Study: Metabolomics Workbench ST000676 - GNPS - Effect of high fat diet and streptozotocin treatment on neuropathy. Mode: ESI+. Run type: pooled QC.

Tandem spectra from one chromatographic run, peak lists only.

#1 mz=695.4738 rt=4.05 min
59.0681 2
219.1737 27
242.1114 1
269.1002 3
303.1511 1
337.2243 1
408.2727 1
413.2736 3
433.1017 2
489.1882 5
566.3489 2
579.5284 8
580.5354 100
622.3604 2
622.3903 1
678.4464 27
695.4716 36

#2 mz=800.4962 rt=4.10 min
59.0635 4
149.0216 14
150.0236 3
150.0295 1
151.0295 1
167.0261 1
167.0343 1
168.0446 2
184.0719 8
184.0800 2
186.0802 1
261.1445 1
262.1479 1
263.1648 3
279.1490 1
279.1613 2
280.1566 1
280.1669 2
281.1748 3
391.2825 26
392.2876 52
393.2893 24
409.2701 9
409.3358 2
409.3486 1
410.2744 1
410.3109 2
413.2731 1
414.2640 3
764.5175 5
764.5311 3
782.5663 61
782.6382 2
800.5020 100

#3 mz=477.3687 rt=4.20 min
59.0636 34
86.0713 2
391.2614 2
391.2852 10
433.3008 5
477.3690 100

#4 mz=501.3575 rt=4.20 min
111.0915 16
438.9868 10
501.3602 100

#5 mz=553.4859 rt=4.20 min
104.1089 16
255.2181 19
386.2730 47
433.2873 50
489.4551 62
489.4769 35
517.4778 73
518.4455 9
518.4693 100
535.4617 37
536.4427 28

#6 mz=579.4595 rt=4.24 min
301.1407 100
543.4824 2
544.4951 4
561.4821 5
562.4920 23
579.4608 96

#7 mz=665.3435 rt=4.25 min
88.1105 1
119.0867 13
129.0613 1
131.0859 1
133.0641 7
207.1129 1
235.1399 3
235.1530 2
237.1630 23
237.1845 1
243.0978 1
251.1475 3
279.1171 7
279.1340 4
307.1041 2
307.1276 1
411.1829 10
413.1914 5
429.1898 5
441.1878 8
441.2088 2
531.3082 1
545.2585 8
545.2750 1
603.4341 6
605.1308 1
605.4198 1
605.4572 1
621.2360 1
665.3457 100

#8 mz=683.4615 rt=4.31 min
59.0643 2
88.1094 1
119.0879 3
133.0658 5
237.1644 2
237.1754 1
238.1625 1
279.1125 1
279.1283 1
293.2094 5
307.1131 1
370.3520 1
405.3316 1
411.1847 3
412.1808 3
413.2675 5
441.1768 1
442.1957 3
532.2675 6
532.2900 5
546.2244 1
546.2896 1
623.4745 1
639.3546 1
641.2564 1
642.2661 2
642.2947 8
666.3470 27
666.4720 1
683.4626 100

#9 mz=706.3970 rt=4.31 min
88.1129 28
129.1021 6
184.0724 23
301.1386 7
316.1821 15
413.2513 6
413.2599 14
414.2762 6
428.2969 20
648.5128 24
689.5134 32
706.4033 100

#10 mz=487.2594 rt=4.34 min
59.0671 2
83.0481 3
88.1122 6
97.0775 24
171.1155 2
209.0838 2
211.0513 1
320.9278 2
338.9665 7
353.1910 25
427.2972 2
469.3329 4
470.3777 6
487.2627 100

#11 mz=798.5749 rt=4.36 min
149.0223 12
167.0320 3
184.0718 18
261.1443 2
279.1601 5
391.2843 73
408.2953 2
408.3132 2
413.2683 1
614.4630 1
615.4921 6
639.5142 1
739.4536 2
739.4822 3
739.5095 1
780.5542 100

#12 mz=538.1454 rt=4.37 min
147.0632 2
190.9982 1
207.0328 42
209.0116 1
223.0633 100
225.0459 1
265.0190 3
281.0520 82
282.0534 2
297.0826 20
299.0640 15
371.2974 1
397.3692 2
415.0319 5
431.0684 5
431.0875 2
480.2659 4
503.0842 1
503.1114 12
521.1229 62
521.3846 5
538.1429 67

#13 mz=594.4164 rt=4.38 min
119.0876 30
279.2363 28
301.1411 5
405.3815 8
427.2847 8
443.3023 2
457.0070 8
457.3118 8
476.2326 8
487.0695 15
521.2074 9
523.4343 16
523.4655 4
531.4984 9
534.2776 9
541.4548 21
541.4891 18
559.4387 7
559.4611 15
559.4923 25
577.2418 7
577.3854 100
577.4775 37
577.5006 7
585.9438 9
594.4205 99

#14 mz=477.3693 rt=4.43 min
59.0626 24
86.0713 1
88.1158 2
149.0264 2
151.0711 1
229.0051 1
312.9141 1
435.1820 1
436.3139 6
459.4140 1
460.3008 1
477.3688 100

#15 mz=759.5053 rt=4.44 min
163.1098 1
177.1272 6
184.0723 14
185.0757 1
203.1401 4
219.1728 48
324.3279 1
369.1775 1
422.3578 1
647.3489 1
655.3837 1
655.4018 1
677.2433 1
696.5268 1
699.3813 5
701.4115 1
724.4943 1
724.5380 1
742.2621 1
742.4218 1
742.4509 5
742.4852 5
759.5077 100

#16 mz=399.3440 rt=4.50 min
59.0628 4
88.1082 15
135.1231 18
175.0100 14
175.0162 21
299.1617 80
317.1078 41
338.9697 29
338.9781 38
339.3386 100
339.3518 86
382.3398 10
382.3771 20
399.3480 41

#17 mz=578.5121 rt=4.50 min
123.1109 2
181.1588 2
195.1327 2
245.2184 2
263.2342 6
279.2346 6
301.1396 3
417.3888 2
449.3686 4
465.0679 2
481.0798 10
509.2314 2
522.1068 15
525.4636 11
525.4917 2
542.4727 3
543.4802 39
561.4835 100
578.5131 34

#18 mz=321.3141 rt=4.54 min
59.0612 8
123.0831 3
165.1549 4
202.1005 4
219.1721 7
303.3080 29
321.3119 100

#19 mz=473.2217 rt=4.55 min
57.0725 1
117.0098 2
129.0091 1
147.0204 13
147.1163 5
159.0192 2
165.0308 6
210.9922 4
215.0833 1
225.0677 1
229.0019 6
287.0238 1
305.0337 6
361.0970 14
387.1489 1
415.8339 1
417.1591 100
473.2213 46

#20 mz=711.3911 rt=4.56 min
59.0634 5
86.0758 1
87.0746 2
607.2913 7
651.1436 8
652.4149 18
653.3237 10
709.3029 11
711.3858 100

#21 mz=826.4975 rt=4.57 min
184.0735 25
185.0728 1
185.0809 2
391.2869 14
419.3132 8
419.3318 6
608.3142 2
782.3647 7
806.5804 3
807.5748 7
808.5734 100

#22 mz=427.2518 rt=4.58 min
88.1183 1
118.9993 1
164.9837 10
165.0905 2
179.0019 15
194.9947 1
247.0668 15
261.0867 4
392.3902 3
410.3651 3
427.2516 100

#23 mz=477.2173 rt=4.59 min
57.0727 1
147.1161 2
159.0795 2
193.0399 2
205.0378 1
213.1625 3
215.1407 8
223.0514 12
241.0590 1
243.1750 3
271.2038 16
279.1125 25
281.1267 1
287.0260 1
297.1296 2
305.0322 15
335.1765 50
343.0836 1
361.0967 35
417.1579 100
477.2185 7

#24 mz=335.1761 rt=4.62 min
149.0205 35
159.0794 4
182.1113 2
215.1416 7
223.0548 8
241.1536 3
243.1754 8
271.2040 37
279.1125 14
279.1384 11
283.1368 3
335.1776 100

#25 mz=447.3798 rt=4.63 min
135.1186 2
177.0875 10
203.1427 2
387.3614 12
411.3672 8
412.3053 11
412.3597 20
429.3658 30
429.3877 12
447.3848 100

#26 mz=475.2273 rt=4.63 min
117.0117 2
147.0195 5
147.1255 1
148.0227 3
148.1198 4
149.0227 3
165.0320 2
166.0372 4
167.0406 2
210.9924 1
211.9920 1
212.9951 3
223.0480 2
227.0616 1
250.0621 2
305.0422 2
306.1278 2
307.1363 2
335.1812 3
361.1062 4
362.0939 6
363.1097 5
363.1785 1
363.2001 6
417.1633 12
418.1584 29
418.2477 2
419.1631 100
419.2725 3
475.2268 74

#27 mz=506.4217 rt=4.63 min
88.1137 51
321.1200 11
377.0798 19
377.0984 19
377.1895 23
489.1995 13
489.2229 22
489.3041 20
489.3134 17
489.3377 13
506.4267 100

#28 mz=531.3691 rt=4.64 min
59.0618 5
531.3667 100

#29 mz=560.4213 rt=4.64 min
88.1093 23
88.1169 6
231.9829 7
285.2330 4
501.3303 16
525.4033 5
543.3743 17
560.4293 100

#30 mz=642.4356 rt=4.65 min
119.0868 4
273.2135 1
274.2159 1
336.1842 1
337.1823 2
339.1889 2
385.3029 2
400.0774 1
436.1662 2
456.1323 3
457.1461 1
487.3422 2
505.3502 3
511.1906 3
512.1998 9
513.1949 9
568.2546 4
569.2574 9
624.3101 3
625.3202 100
625.3829 3
625.4082 12
642.4327 8
